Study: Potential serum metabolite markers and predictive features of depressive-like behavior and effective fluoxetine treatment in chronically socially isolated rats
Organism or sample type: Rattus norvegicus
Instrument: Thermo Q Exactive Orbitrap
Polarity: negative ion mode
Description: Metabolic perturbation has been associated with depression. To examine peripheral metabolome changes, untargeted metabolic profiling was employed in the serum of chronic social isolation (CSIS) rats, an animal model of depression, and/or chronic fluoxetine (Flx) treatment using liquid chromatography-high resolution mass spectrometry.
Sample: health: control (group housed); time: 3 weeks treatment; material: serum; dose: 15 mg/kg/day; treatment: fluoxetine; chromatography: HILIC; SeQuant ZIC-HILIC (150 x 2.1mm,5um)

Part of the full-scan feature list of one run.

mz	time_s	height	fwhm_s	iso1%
193.8401	1459	2.8e4	33	-
199.8503	1459	1.6e4	36	-
195.8376	1459	1.1e4	43	-
153.0316	1459	8.7e3	26	-
175.8289	1459	8.7e3	33	-
61.9883	1463	5.0e5	17	-
101.0254	1463	1.8e5	20	-
116.9084	1469	2.4e5	50	-
89.0475	1469	6.4e4	63	-
160.8430	1476	5.0e5	63	-
101.0254	1476	1.5e5	13	-
73.0296	1476	1.6e4	20	-
71.0139	1479	6.1e4	93	-
91.0293	1489	2.1e5	56	-
89.0339	1489	2.8e4	83	-
75.0090	1496	3.0e5	39	-
186.9546	1496	9.5e3	26	-
126.9372	1499	3.5e5	33	-
118.9054	1499	2.0e5	36	-
116.9085	1499	1.9e5	30	-
101.0254	1499	1.5e5	20	-
145.0518	1499	3.9e4	183	-
233.9579	1499	1.1e4	36	-
189.9323	1502	8.4e4	53	-
145.9428	1502	2.8e4	53	-
101.9529	1502	1.1e4	26	-
143.9635	1502	8.2e3	46	-
86.0002	1505	1.8e5	53	-
89.0035	1505	3.6e4	23	-
77.0157	1509	1.1e4	26	-
61.9883	1512	5.4e5	33	-
129.0570	1512	3.6e5	56	-
101.0254	1512	1.7e5	76	-
185.8460	1512	4.2e4	119	-
112.9910	1512	1.2e4	96	-
126.9063	1512	9.7e3	109	-
124.0164	1519	7.9e3	53	-
126.9372	1522	3.3e5	33	-
89.0027	1522	6.9e4	116	-
116.9084	1525	1.6e5	13	-
75.0090	1528	3.0e5	26	-
89.0475	1532	5.8e4	53	-
89.0016	1532	3.8e4	36	-
89.0142	1532	2.6e4	17	-
89.0350	1535	3.0e4	30	-
183.8490	1538	6.2e4	176	-
187.8431	1538	8.7e3	186	-
123.9032	1538	8.2e3	79	-
89.0336	1542	2.9e4	63	-
75.0090	1545	2.9e5	40	-
89.0222	1545	2.5e5	66	-
129.0570	1548	3.0e5	46	-
126.9371	1548	2.9e5	40	-
132.8692	1548	2.7e5	20	-
210.8678	1548	1.8e4	79	-
77.0154	1552	9.3e3	23	-
73.9707	1562	6.7e4	53	-
278.9807	1562	7.7e3	30	-
89.0026	1568	5.1e4	43	-
269.0252	1572	1.3e4	166	-
75.0090	1575	2.7e5	33	-
116.9084	1575	1.4e5	23	-
66.0097	1575	6.9e4	17	-
112.9908	1575	9.6e3	40	-
71.0139	1581	5.2e4	60	-
337.0128	1581	1.3e4	129	-
208.9351	1585	1.4e4	70	-
235.9538	1585	1.2e4	57	-
89.0157	1588	3.3e4	50	-
126.9371	1591	2.9e5	77	-
89.0339	1591	2.9e4	20	-
116.9085	1595	1.2e5	27	-
120.9025	1595	3.8e4	20	-
282.9576	1598	8.7e3	77	-
92.0351	1602	5.2e5	37	-
129.0570	1602	2.9e5	40	-
172.9586	1602	1.4e4	90	-
162.8330	1602	1.0e4	60	-
103.0412	1605	2.7e5	24	-
89.0032	1605	4.1e4	40	-
61.9882	1608	5.4e5	40	-
75.0089	1608	2.4e5	34	-
224.9997	1608	2.5e4	252	-
91.0030	1608	2.5e4	14	-
137.0255	1612	4.9e4	50	-
89.0342	1612	4.1e4	30	-
89.0066	1612	7.9e3	67	-
146.9697	1612	7.7e3	40	-
164.8370	1615	5.5e5	137	-
129.0571	1615	2.5e5	13	-
77.0156	1615	1.3e4	37	-
86.0002	1618	2.3e5	103	-
171.9479	1618	1.7e4	188	-
112.9906	1618	1.3e4	74	-
160.8513	1618	1.2e4	77	-
116.9084	1622	1.2e5	30	-
66.0097	1622	7.1e4	47	-
69.0094	1622	1.4e4	126	-
146.9841	1625	5.4e4	475	-
166.8340	1625	5.4e4	130	-
235.9263	1625	1.7e4	70	-
86.0001	1632	2.5e5	17	-
73.9707	1632	7.0e4	152	-
89.0402	1632	1.0e4	94	-
75.0089	1635	2.3e5	20	-
132.8690	1635	1.9e5	23	-
148.9810	1635	1.8e4	277	-
214.9710	1635	8.8e3	100	-
159.8796	1638	2.0e5	60	-
101.0254	1638	1.3e5	37	6
118.9054	1638	1.3e5	100	-
188.8622	1642	2.6e4	134	-
160.8499	1642	1.2e4	137	-
162.8330	1645	1.2e4	54	-
162.8344	1645	9.6e3	37	-
141.8691	1652	3.0e5	60	4
158.8477	1652	1.2e5	134	-
89.0348	1652	3.4e4	20	-
157.8842	1652	1.4e4	110	-
317.8301	1652	1.1e4	87	-
185.0827	1652	8.1e3	80	-
159.8796	1655	2.2e5	33	-
214.8805	1655	1.8e5	94	-
91.0293	1655	1.5e5	84	-
122.8955	1655	8.0e4	94	-
163.8738	1655	1.9e4	104	-
168.8879	1655	1.7e4	97	-
188.8954	1655	9.7e3	67	-
132.8690	1658	2.0e5	27	-
161.8767	1658	1.4e5	110	-
185.8664	1658	6.9e4	114	-
216.8770	1658	6.1e4	90	-
89.0019	1658	3.5e4	20	-
145.8633	1658	3.0e4	97	-
139.8739	1658	2.3e4	117	-
186.8983	1658	2.2e4	97	-
241.8992	1658	1.6e4	80	-
315.8330	1658	1.4e4	74	-
129.0570	1662	2.5e5	43	-
86.0001	1662	2.5e5	47	-
103.0411	1662	2.4e5	64	-
128.9342	1662	1.8e5	43	-
116.9084	1662	1.4e5	23	-
66.0097	1662	9.0e4	23	5
140.9873	1662	2.4e4	50	-
183.8987	1662	1.1e4	148	-
126.9371	1665	2.7e5	47	-
89.0465	1665	3.7e4	20	-
145.0517	1665	3.1e4	27	-
205.8402	1665	2.0e4	87	-
134.0008	1665	1.8e4	322	-
165.8374	1665	1.4e4	141	-
89.0081	1665	1.0e4	74	-
89.0418	1665	9.5e3	30	-
124.8924	1668	2.4e4	94	-
245.8946	1668	1.6e4	115	-
212.8851	1668	1.3e4	70	-
75.0089	1672	2.1e5	30	-
89.0026	1672	4.3e4	27	-
163.9092	1672	2.3e4	171	-
223.8398	1672	1.1e4	74	-
219.8457	1675	7.7e4	81	-
137.0256	1675	4.6e4	129	-
221.8428	1675	4.5e4	94	-
240.9791	1675	1.3e4	108	-
260.8157	1675	1.2e4	84	-
137.9062	1675	1.2e4	218	-
186.8648	1675	1.0e4	148	-
61.9883	1678	5.0e5	23	-
255.8223	1678	4.8e5	81	-
257.8193	1678	4.5e5	87	-
132.8691	1678	1.5e5	30	-
207.8373	1678	1.6e4	111	-
165.9068	1678	1.2e4	151	-
77.0157	1678	8.0e3	77	-
265.8507	1678	7.9e3	57	-
101.0254	1689	1.0e5	112	-
66.0097	1689	9.2e4	54	-
256.8220	1689	3.3e4	74	-
89.0344	1689	2.1e4	27	-
215.8865	1689	1.1e4	101	-
86.0001	1692	2.5e5	13	-
259.8160	1692	1.5e5	84	-
116.9084	1692	1.2e5	27	-
71.0139	1692	5.8e4	84	-
222.8302	1692	2.3e4	77	-
224.8274	1692	1.8e4	81	-
226.8243	1692	8.4e3	61	-
75.0090	1695	1.9e5	20	-
89.0279	1695	1.4e5	33	-
83.0255	1695	9.8e4	67	-
178.8813	1695	8.0e4	104	-
96.0099	1695	5.6e4	318	-
125.8744	1695	4.6e4	114	-
193.8161	1695	4.4e4	95	-
89.0027	1695	3.7e4	37	-
180.8797	1695	3.1e4	91	-
258.8188	1695	3.0e4	84	-
261.8129	1695	2.1e4	77	-
213.8898	1695	1.8e4	91	-
186.9152	1695	1.2e4	101	-
119.9482	1699	1.4e5	134	-
89.0349	1699	2.0e4	34	-
218.8768	1699	1.1e4	122	-
159.8461	1699	8.5e3	139	-
61.9884	1702	4.9e5	14	-
132.8691	1702	1.2e5	71	-
129.0570	1709	1.9e5	85	-
118.9054	1709	1.3e5	27	-
132.8690	1709	1.0e5	10	-
120.9025	1709	4.4e4	138	-
253.8269	1709	3.0e4	77	-
89.0460	1709	1.6e4	21	-
200.8061	1709	1.1e4	58	-
325.7323	1709	9.4e3	51	-
201.8027	1712	8.8e4	101	-
127.8715	1712	3.5e4	104	-
323.7354	1712	9.3e3	67	-
295.8196	1712	8.0e3	108	-
89.0226	1719	1.2e5	37	-
243.8993	1719	3.4e4	122	-
320.8414	1719	7.5e3	132	-
119.9482	1726	1.7e5	10	-
89.0031	1726	3.0e4	24	-
75.0090	1729	1.6e5	27	-
90.0106	1729	8.1e3	30	-
86.0002	1733	2.5e5	41	-
118.9054	1733	1.4e5	24	-
116.9085	1733	1.3e5	37	-
91.0294	1733	1.1e5	17	-
66.0097	1733	9.4e4	34	-
89.0482	1733	2.2e4	41	-
89.0328	1733	1.8e4	17	-
216.8810	1743	1.2e4	99	-
71.0139	1746	4.8e4	17	-
92.0351	1760	3.0e5	41	-
103.0411	1760	1.5e5	48	-
75.0089	1760	1.5e5	24	-
71.0139	1760	5.1e4	14	-
145.0518	1760	3.6e4	88	-
128.9343	1763	1.6e5	142	-
116.9299	1763	1.3e5	202	-
120.9025	1763	4.7e4	31	-
89.0473	1763	3.2e4	78	-
91.0043	1773	4.5e5	17	-
89.0475	1773	3.0e4	17	-
89.0351	1777	1.3e4	34	-
103.0411	1784	1.1e5	34	-
86.0002	1787	2.9e5	55	1
75.0090	1787	1.2e5	31	-
115.9220	1787	6.6e4	58	-
71.0139	1787	4.9e4	24	-
89.0480	1787	2.2e4	31	-
94.9258	1791	9.8e4	92	-
144.9245	1791	4.9e4	65	-
145.0518	1791	3.6e4	31	12
116.9299	1794	1.4e5	196	-
83.0255	1794	1.0e5	48	-
132.8691	1794	9.8e4	41	-
138.0320	1794	3.8e4	304	-
89.0158	1794	2.1e4	45	-
129.0570	1797	1.2e5	48	-
89.0344	1797	1.8e4	24	-
92.9287	1808	1.5e5	106	-
91.0043	1815	4.1e5	28	-
75.0090	1815	1.1e5	42	-
121.9453	1815	8.9e4	134	-
145.0517	1815	3.7e4	17	-
86.0002	1818	2.8e5	105	-
83.0255	1818	1.1e5	52	-
137.0257	1818	2.2e4	17	-
230.9971	1818	2.0e4	77	-
92.9287	1822	1.6e5	14	-
152.8847	1822	1.2e4	201	-
92.0351	1825	2.0e5	42	-
89.0034	1825	1.6e4	25	-
116.9086	1832	1.3e5	25	-
89.0343	1836	1.5e4	49	-
134.8961	1839	1.2e5	21	-
145.0517	1839	4.1e4	32	-
137.0256	1839	2.2e4	32	-
89.0036	1839	1.7e4	11	-
87.0094	1846	3.5e5	57	-
134.8959	1846	1.5e5	25	-
94.9258	1846	1.1e5	105	-
92.9287	1850	1.6e5	92	-
103.0411	1857	6.7e4	57	-
71.0139	1864	3.0e4	18	-
91.0043	1867	3.1e5	25	-
134.8959	1867	1.1e5	21	-
121.9453	1867	8.4e4	49	-
96.0099	1867	5.4e4	14	-
145.0518	1867	4.3e4	102	-
138.0320	1867	3.4e4	39	-
89.0485	1871	8.8e3	21	-
92.0351	1874	1.8e5	85	-
90.0283	1889	2.8e5	11	-
89.0026	1899	1.8e4	71	-
121.9453	1903	8.0e4	28	-
87.0094	1906	2.9e5	28	-
86.0001	1906	2.6e5	21	-
94.9258	1906	8.5e4	28	-
129.0570	1906	7.8e4	35	-
144.9245	1906	5.5e4	60	-
83.0255	1910	9.4e4	35	-
89.0157	1913	1.3e4	35	-
61.9902	1917	8.8e3	14	-
90.0284	1920	3.0e5	39	-
121.9453	1920	7.9e4	32	-
137.0257	1924	2.2e4	85	-
92.9287	1928	1.2e5	21	-
138.0320	1928	3.6e4	50	7
134.8961	1931	7.8e4	14	-
89.0469	1935	1.5e4	18	-
75.0089	1938	9.4e4	46	-
87.0093	1942	2.8e5	18	-
86.0001	1942	2.7e5	25	-
134.8959	1945	1.5e5	21	-
90.0282	1949	2.7e5	18	-
89.0236	1959	1.6e5	14	-
118.9056	1959	1.5e5	21	-
125.9301	1959	2.3e4	220	-
103.0411	1963	6.6e4	74	-
87.0093	1966	3.2e5	21	-
86.0001	1966	3.0e5	31	-
92.0351	1966	1.8e5	24	-
129.0570	1966	7.6e4	21	-
89.0021	1970	1.6e4	17	-
75.0089	1973	1.0e5	31	-
144.9245	1973	7.0e4	53	-
